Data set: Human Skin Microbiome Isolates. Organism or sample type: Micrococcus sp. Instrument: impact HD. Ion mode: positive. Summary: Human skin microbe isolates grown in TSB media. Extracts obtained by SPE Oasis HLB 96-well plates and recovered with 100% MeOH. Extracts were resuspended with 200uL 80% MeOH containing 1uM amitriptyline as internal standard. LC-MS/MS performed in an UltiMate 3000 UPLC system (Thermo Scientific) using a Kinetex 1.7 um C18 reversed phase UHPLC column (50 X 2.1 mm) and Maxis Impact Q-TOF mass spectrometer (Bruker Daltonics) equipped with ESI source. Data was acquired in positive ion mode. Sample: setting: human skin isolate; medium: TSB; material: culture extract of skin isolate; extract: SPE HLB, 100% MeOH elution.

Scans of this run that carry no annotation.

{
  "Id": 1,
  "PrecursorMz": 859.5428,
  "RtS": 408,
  "mz": [145.0284, 162.0560, 198.9573, 400.3497, 523.4672, 524.4767, 725.4261, 859.5422],
  "height": [7, 7, 7, 5, 24, 8, 11, 999]
}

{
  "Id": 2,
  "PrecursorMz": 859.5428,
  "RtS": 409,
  "mz": [162.0546, 194.9835, 523.4671, 524.4730, 725.4249, 857.2024, 857.6160, 859.5428],
  "height": [9, 5, 19, 9, 5, 6, 7, 999]
}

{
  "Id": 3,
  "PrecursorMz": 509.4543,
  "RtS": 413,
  "mz": [69.0363, 81.0374, 83.0550, 85.0705, 95.0563, 97.0717, 109.0741, 123.0903, 137.1104, 171.0424, 211.1876, 256.2515, 283.2510, 509.4529],
  "height": [111, 178, 130, 299, 473, 237, 233, 229, 122, 140, 101, 291, 316, 999]
}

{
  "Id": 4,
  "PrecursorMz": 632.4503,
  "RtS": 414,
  "mz": [335.2141, 346.1956, 355.0627, 357.0616, 361.0149, 408.1906, 502.3088, 520.3220, 521.3175, 522.3391, 523.3372, 588.2318, 630.3074, 632.4494],
  "height": [28, 10, 9, 11, 9, 21, 11, 124, 38, 52, 12, 14, 10, 999]
}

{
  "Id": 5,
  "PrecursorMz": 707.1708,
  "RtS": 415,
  "mz": [194.9849, 195.9877, 223.0488, 355.0621, 356.0610, 357.0579, 359.0216, 361.0178, 509.4522, 510.4579, 535.4700, 537.4836, 704.4544, 707.1698],
  "height": [789, 64, 47, 62, 41, 96, 48, 44, 65, 104, 57, 68, 57, 999]
}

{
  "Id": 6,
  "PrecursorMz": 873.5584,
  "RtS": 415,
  "mz": [194.9843, 509.4529, 537.4857, 703.4501, 704.4526, 873.5582],
  "height": [33, 8, 8, 10, 5, 999]
}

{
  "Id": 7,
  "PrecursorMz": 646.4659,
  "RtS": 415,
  "mz": [194.9838, 404.1960, 422.2074, 453.3870, 509.4510, 517.3080, 523.4653, 534.3377, 535.3419, 536.3469, 643.4239, 644.4473, 646.4653],
  "height": [19, 8, 13, 9, 15, 7, 7, 96, 25, 11, 7, 5, 999]
}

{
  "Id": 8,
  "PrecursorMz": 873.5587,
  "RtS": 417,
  "mz": [194.9831, 703.4477, 873.5583],
  "height": [9, 5, 999]
}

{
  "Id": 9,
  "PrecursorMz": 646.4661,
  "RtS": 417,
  "mz": [194.9848, 404.1964, 422.2105, 509.4540, 517.3114, 523.4743, 534.3384, 535.3409, 536.3474, 646.4659],
  "height": [22, 6, 8, 6, 7, 5, 87, 32, 10, 999]
}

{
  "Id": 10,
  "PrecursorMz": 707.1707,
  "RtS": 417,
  "mz": [194.9848, 195.9885, 299.2468, 355.0618, 356.0638, 357.0587, 361.0148, 509.4521, 510.4558, 532.4366, 535.4698, 537.4850, 704.4512, 707.1691],
  "height": [999, 65, 46, 66, 52, 73, 38, 97, 123, 42, 68, 75, 84, 847]
}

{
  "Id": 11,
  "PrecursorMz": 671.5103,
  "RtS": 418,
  "mz": [95.0552, 109.0016, 109.0741, 123.0906, 127.0146, 211.1882, 283.2520, 285.2302, 299.2477, 311.2837, 312.2897, 355.2401, 369.2557, 370.2584],
  "height": [245, 300, 263, 256, 390, 250, 749, 667, 920, 840, 245, 999, 678, 250]
}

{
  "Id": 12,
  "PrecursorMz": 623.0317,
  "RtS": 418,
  "mz": [206.0639, 252.0727, 331.9447, 351.9532, 393.9638, 413.9717, 415.9671, 455.9832, 475.9903, 477.9868, 540.0045, 541.0068, 558.0143, 623.0312],
  "height": [82, 155, 132, 93, 221, 131, 136, 196, 235, 385, 999, 101, 325, 948]
}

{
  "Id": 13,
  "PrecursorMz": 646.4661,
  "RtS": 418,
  "mz": [194.9841, 422.2118, 509.4556, 517.3100, 534.3389, 535.3420, 536.3522, 646.4657],
  "height": [11, 9, 7, 11, 96, 27, 8, 999]
}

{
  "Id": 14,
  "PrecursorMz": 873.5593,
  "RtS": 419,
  "mz": [194.9851, 703.4589, 873.5583],
  "height": [17, 7, 999]
}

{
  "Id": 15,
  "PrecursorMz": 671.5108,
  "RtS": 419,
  "mz": [95.0558, 109.0008, 109.0744, 211.1897, 252.0714, 283.2514, 285.2309, 299.2467, 311.2856, 355.2388, 369.2558, 370.2574, 668.6181, 669.6232],
  "height": [190, 361, 222, 307, 197, 697, 808, 794, 632, 999, 824, 214, 263, 188]
}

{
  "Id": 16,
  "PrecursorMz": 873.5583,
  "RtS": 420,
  "mz": [194.9847, 873.5577],
  "height": [14, 999]
}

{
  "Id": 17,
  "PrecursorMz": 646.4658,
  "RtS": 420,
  "mz": [194.9861, 404.1996, 422.2070, 509.4517, 517.3100, 523.4703, 534.3395, 535.3422, 536.3552, 646.4663],
  "height": [9, 5, 6, 7, 7, 5, 86, 25, 8, 999]
}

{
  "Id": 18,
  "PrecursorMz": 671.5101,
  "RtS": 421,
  "mz": [95.0569, 109.0014, 127.0142, 211.1885, 283.2506, 285.2307, 299.2481, 300.2491, 311.2858, 327.2423, 355.2399, 356.2422, 369.2559, 668.6157],
  "height": [296, 397, 325, 250, 928, 573, 621, 241, 999, 268, 993, 235, 751, 303]
}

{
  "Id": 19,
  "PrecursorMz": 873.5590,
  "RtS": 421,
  "mz": [194.9838, 509.4536, 537.4858, 703.4440, 873.5587],
  "height": [28, 12, 7, 10, 999]
}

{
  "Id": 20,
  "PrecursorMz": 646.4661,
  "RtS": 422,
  "mz": [194.9851, 404.2010, 422.2198, 453.3867, 509.4495, 517.3134, 534.3367, 535.3393, 536.3492, 545.4512, 643.4758, 646.4656],
  "height": [20, 6, 5, 5, 6, 7, 85, 27, 13, 6, 6, 999]
}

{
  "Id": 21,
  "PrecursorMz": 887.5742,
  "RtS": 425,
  "mz": [887.5745],
  "height": [999]
}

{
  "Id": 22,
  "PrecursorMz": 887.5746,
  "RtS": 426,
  "mz": [370.2610, 887.5748],
  "height": [5, 999]
}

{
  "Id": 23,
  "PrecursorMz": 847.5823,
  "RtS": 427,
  "mz": [109.0007, 127.0137, 183.0461, 201.0581, 207.1935, 225.2052, 297.2318, 299.2473, 300.2499, 327.2435, 369.2557, 370.2594, 387.2663, 523.4688],
  "height": [119, 186, 157, 74, 73, 86, 140, 999, 207, 117, 803, 191, 75, 88]
}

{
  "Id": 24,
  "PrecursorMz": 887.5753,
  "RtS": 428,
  "mz": [369.2549, 887.5749],
  "height": [5, 999]
}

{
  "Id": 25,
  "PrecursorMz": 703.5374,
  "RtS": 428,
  "mz": [84.9980, 109.0011, 109.0740, 123.0917, 127.0140, 137.1086, 145.0263, 194.9848, 207.1936, 225.2052, 299.2474, 369.2557, 370.2606, 387.2664],
  "height": [156, 167, 154, 172, 236, 181, 482, 298, 191, 238, 281, 999, 223, 338]
}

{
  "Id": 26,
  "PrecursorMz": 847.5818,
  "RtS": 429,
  "mz": [109.0016, 127.0133, 183.0463, 201.0576, 225.2063, 297.2293, 299.2466, 300.2495, 327.2410, 369.2560, 370.2592, 387.2662, 407.2722, 523.4738],
  "height": [119, 134, 128, 75, 90, 85, 999, 163, 80, 722, 191, 67, 71, 74]
}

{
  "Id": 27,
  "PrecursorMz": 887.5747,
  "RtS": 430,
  "mz": [887.5744],
  "height": [999]
}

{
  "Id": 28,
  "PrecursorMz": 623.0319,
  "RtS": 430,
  "mz": [289.9319, 331.9450, 351.9517, 393.9635, 413.9717, 415.9660, 455.9836, 457.9788, 475.9901, 477.9858, 540.0040, 541.0061, 558.0158, 623.0317],
  "height": [67, 93, 76, 219, 136, 131, 164, 56, 208, 376, 918, 92, 303, 999]
}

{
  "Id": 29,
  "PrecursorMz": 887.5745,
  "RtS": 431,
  "mz": [887.5743],
  "height": [999]
}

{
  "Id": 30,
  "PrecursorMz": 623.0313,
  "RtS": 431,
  "mz": [289.9323, 331.9443, 351.9514, 393.9640, 413.9703, 415.9671, 455.9838, 457.9794, 475.9907, 477.9862, 540.0038, 541.0063, 558.0159, 623.0317],
  "height": [69, 109, 79, 220, 127, 130, 208, 68, 208, 388, 991, 96, 326, 999]
}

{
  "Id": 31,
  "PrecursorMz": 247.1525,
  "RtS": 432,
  "mz": [70.0328, 83.0299, 107.0318, 120.0551, 124.0616, 125.0631, 148.0637, 149.0675, 154.0500, 165.0925, 189.0937],
  "height": [16, 35, 61, 67, 999, 64, 224, 28, 19, 111, 31]
}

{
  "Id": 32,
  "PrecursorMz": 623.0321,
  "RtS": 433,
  "mz": [289.9313, 331.9453, 351.9512, 393.9647, 413.9714, 415.9676, 455.9834, 457.9775, 475.9908, 477.9858, 540.0038, 541.0046, 558.0149, 623.0319],
  "height": [79, 111, 83, 220, 153, 149, 196, 58, 189, 367, 999, 94, 310, 923]
}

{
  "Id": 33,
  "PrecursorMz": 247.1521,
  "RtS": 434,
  "mz": [83.0300, 103.0265, 107.0346, 120.0557, 124.0615, 125.0657, 148.0643, 149.0624, 154.0498, 165.0913, 166.0950, 189.0977],
  "height": [24, 15, 71, 38, 999, 111, 336, 19, 32, 113, 18, 37]
}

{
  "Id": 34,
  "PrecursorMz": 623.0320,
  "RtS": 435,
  "mz": [289.9309, 331.9441, 351.9523, 393.9637, 413.9716, 415.9662, 455.9838, 457.9795, 475.9898, 477.9860, 540.0040, 541.0060, 558.0143, 623.0314],
  "height": [51, 102, 73, 188, 111, 122, 168, 49, 200, 368, 935, 84, 291, 999]
}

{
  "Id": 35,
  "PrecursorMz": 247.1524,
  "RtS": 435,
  "mz": [83.0274, 107.0329, 120.0543, 124.0615, 125.0647, 148.0648, 149.0660, 154.0509, 165.0909, 189.0925],
  "height": [45, 66, 50, 999, 68, 237, 30, 37, 126, 19]
}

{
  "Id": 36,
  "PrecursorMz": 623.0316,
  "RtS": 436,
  "mz": [331.9443, 351.9518, 393.9633, 413.9713, 415.9659, 455.9828, 457.9799, 475.9896, 477.9861, 478.9841, 540.0036, 541.0057, 558.0156, 623.0312],
  "height": [94, 96, 209, 146, 121, 167, 56, 208, 361, 46, 945, 105, 325, 999]
}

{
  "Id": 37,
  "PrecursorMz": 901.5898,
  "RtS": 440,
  "mz": [739.4495, 901.5895],
  "height": [8, 999]
}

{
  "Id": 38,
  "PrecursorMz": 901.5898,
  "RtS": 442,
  "mz": [194.9860, 739.4518, 901.5888],
  "height": [11, 17, 999]
}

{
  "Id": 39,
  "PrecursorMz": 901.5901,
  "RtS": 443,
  "mz": [194.9839, 198.9553, 387.2639, 571.3131, 731.4868, 739.4499, 901.5897],
  "height": [9, 6, 6, 6, 6, 13, 999]
}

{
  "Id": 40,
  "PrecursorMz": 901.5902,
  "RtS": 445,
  "mz": [194.9829, 369.2567, 523.4641, 685.4526, 739.4566, 901.5911],
  "height": [11, 8, 8, 6, 25, 999]
}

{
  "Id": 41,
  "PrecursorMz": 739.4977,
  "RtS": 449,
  "mz": [194.9832, 198.9561, 216.9683, 287.1840, 341.2574, 423.1831, 475.2400, 497.2239, 497.2686, 498.2746, 563.4660, 683.3873, 737.4849, 739.4962],
  "height": [34, 707, 98, 69, 36, 52, 77, 69, 233, 70, 64, 49, 33, 999]
}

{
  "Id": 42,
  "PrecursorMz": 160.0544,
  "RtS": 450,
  "mz": [103.0240, 105.0420, 115.0284, 116.0234, 117.0309, 118.0400, 120.0288, 130.0410, 131.0448, 132.0562, 142.0421, 143.0492, 144.0539, 160.0540],
  "height": [35, 44, 291, 65, 137, 35, 36, 999, 104, 207, 98, 381, 45, 365]
}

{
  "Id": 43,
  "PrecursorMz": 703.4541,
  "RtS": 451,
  "mz": [123.0921, 176.9718, 194.9848, 195.9908, 196.9892, 355.0580, 509.4549, 510.4560, 531.4358, 532.4364, 535.4664, 551.3276, 701.4153, 703.4547],
  "height": [32, 31, 999, 37, 23, 31, 170, 62, 70, 23, 32, 22, 25, 373]
}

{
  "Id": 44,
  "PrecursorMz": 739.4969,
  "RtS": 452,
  "mz": [194.9849, 198.9559, 199.9577, 216.9702, 287.1833, 299.2498, 423.1857, 475.2354, 497.2195, 497.2685, 498.2695, 523.4700, 736.4966, 737.5353],
  "height": [60, 999, 96, 142, 61, 44, 91, 67, 153, 177, 53, 47, 48, 45]
}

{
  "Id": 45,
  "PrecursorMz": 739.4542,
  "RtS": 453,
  "mz": [198.9563, 216.9672, 255.2164, 283.2523, 287.1850, 299.2457, 340.3156, 368.3457, 423.1834, 475.2405, 497.2171, 565.5211, 665.4097, 739.4528],
  "height": [801, 90, 58, 105, 75, 27, 43, 26, 48, 94, 85, 24, 33, 999]
}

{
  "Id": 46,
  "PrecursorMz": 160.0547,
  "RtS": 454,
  "mz": [115.0278, 117.0322, 118.0402, 129.0316, 130.0405, 131.0448, 132.0562, 142.0412, 143.0500, 144.0503, 160.0545],
  "height": [238, 169, 50, 42, 999, 127, 181, 67, 244, 37, 347]
}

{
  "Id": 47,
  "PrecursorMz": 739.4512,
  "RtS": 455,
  "mz": [176.9729, 198.9561, 199.9613, 216.9689, 255.2175, 283.2507, 287.1859, 311.2842, 312.2849, 340.3123, 423.1841, 475.2380, 497.2206, 739.4527],
  "height": [43, 898, 45, 119, 73, 212, 43, 98, 50, 74, 59, 50, 72, 999]
}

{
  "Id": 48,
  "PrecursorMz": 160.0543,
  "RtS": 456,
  "mz": [115.0274, 117.0308, 130.0403, 131.0445, 132.0549, 142.0425, 143.0489, 144.0538, 160.0548],
  "height": [215, 237, 999, 68, 203, 51, 279, 46, 373]
}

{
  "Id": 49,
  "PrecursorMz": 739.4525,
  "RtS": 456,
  "mz": [198.9564, 216.9680, 255.2192, 283.2505, 284.2557, 287.1819, 311.2838, 312.2845, 340.3127, 423.1805, 475.2393, 497.2220, 618.5432, 739.4532],
  "height": [703, 78, 112, 381, 82, 46, 99, 47, 116, 65, 72, 112, 51, 999]
}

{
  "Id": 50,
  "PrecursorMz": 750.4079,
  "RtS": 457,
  "mz": [194.9846, 198.9552, 437.1898, 579.4540, 580.4598, 581.4653, 683.3828, 693.3545, 709.3835, 710.3843, 711.3828, 712.3845, 713.3907, 747.4980],
  "height": [29, 49, 14, 108, 38, 15, 13, 19, 999, 493, 534, 166, 37, 22]
}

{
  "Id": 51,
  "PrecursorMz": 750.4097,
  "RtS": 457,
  "mz": [194.9845, 198.9580, 523.4709, 575.4641, 579.4590, 580.4609, 683.3903, 693.3501, 709.3817, 710.3859, 711.3820, 712.3864, 713.3828, 750.4040],
  "height": [30, 58, 16, 20, 112, 32, 15, 25, 999, 467, 451, 251, 39, 15]
}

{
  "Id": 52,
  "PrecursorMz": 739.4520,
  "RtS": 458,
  "mz": [198.9558, 216.9691, 255.2152, 283.2520, 284.2562, 287.1847, 311.2857, 312.2809, 340.3131, 423.1811, 475.2422, 497.2210, 498.2198, 739.4518],
  "height": [809, 125, 66, 217, 59, 78, 85, 43, 81, 52, 78, 119, 38, 999]
}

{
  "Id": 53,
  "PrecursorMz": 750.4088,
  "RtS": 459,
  "mz": [194.9854, 198.9557, 299.2513, 523.4638, 575.4614, 579.4559, 580.4602, 693.3510, 695.3478, 709.3827, 710.3849, 711.3831, 712.3851, 713.3830],
  "height": [30, 53, 14, 15, 12, 84, 30, 35, 16, 999, 578, 603, 227, 35]
}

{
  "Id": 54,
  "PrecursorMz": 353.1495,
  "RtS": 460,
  "mz": [223.0757, 293.1207, 351.1704, 351.2093, 353.1481],
  "height": [66, 89, 108, 74, 999]
}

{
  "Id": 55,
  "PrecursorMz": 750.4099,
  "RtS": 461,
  "mz": [194.9842, 198.9578, 283.2524, 579.4583, 580.4650, 581.4662, 693.3530, 694.3509, 709.3817, 710.3864, 711.3803, 712.3827, 713.3994, 750.4005],
  "height": [23, 43, 25, 65, 28, 13, 34, 13, 999, 476, 493, 184, 22, 18]
}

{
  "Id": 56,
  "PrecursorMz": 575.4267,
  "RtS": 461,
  "mz": [287.1353, 317.2004, 463.2983, 464.3033, 465.3173, 573.4200, 573.5250, 575.4272],
  "height": [15, 15, 92, 38, 26, 29, 20, 999]
}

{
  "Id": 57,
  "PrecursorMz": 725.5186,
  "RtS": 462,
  "mz": [194.9841, 198.9559, 283.2550, 370.3253, 483.2876, 484.2983, 535.4689, 537.4893, 648.5549, 649.5549, 685.4407, 686.4395, 687.4445, 725.5181],
  "height": [221, 290, 76, 72, 188, 65, 58, 51, 779, 186, 369, 184, 50, 999]
}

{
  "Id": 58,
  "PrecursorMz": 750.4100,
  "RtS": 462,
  "mz": [194.9864, 198.9566, 283.2527, 472.2610, 579.4602, 580.4590, 693.3474, 694.3555, 695.3487, 709.3817, 710.3851, 711.3812, 712.3862, 713.3868],
  "height": [13, 36, 18, 15, 40, 15, 26, 13, 11, 999, 454, 468, 192, 31]
}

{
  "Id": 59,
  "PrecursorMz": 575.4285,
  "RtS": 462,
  "mz": [463.3028, 464.3057, 572.5214, 573.4356, 573.4843, 575.4253],
  "height": [72, 35, 30, 17, 17, 999]
}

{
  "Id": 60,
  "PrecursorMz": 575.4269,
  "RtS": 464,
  "mz": [123.0170, 137.0351, 251.0877, 463.2995, 464.3038, 465.3148, 573.3835, 573.4773, 575.4267],
  "height": [21, 14, 17, 88, 30, 30, 22, 28, 999]
}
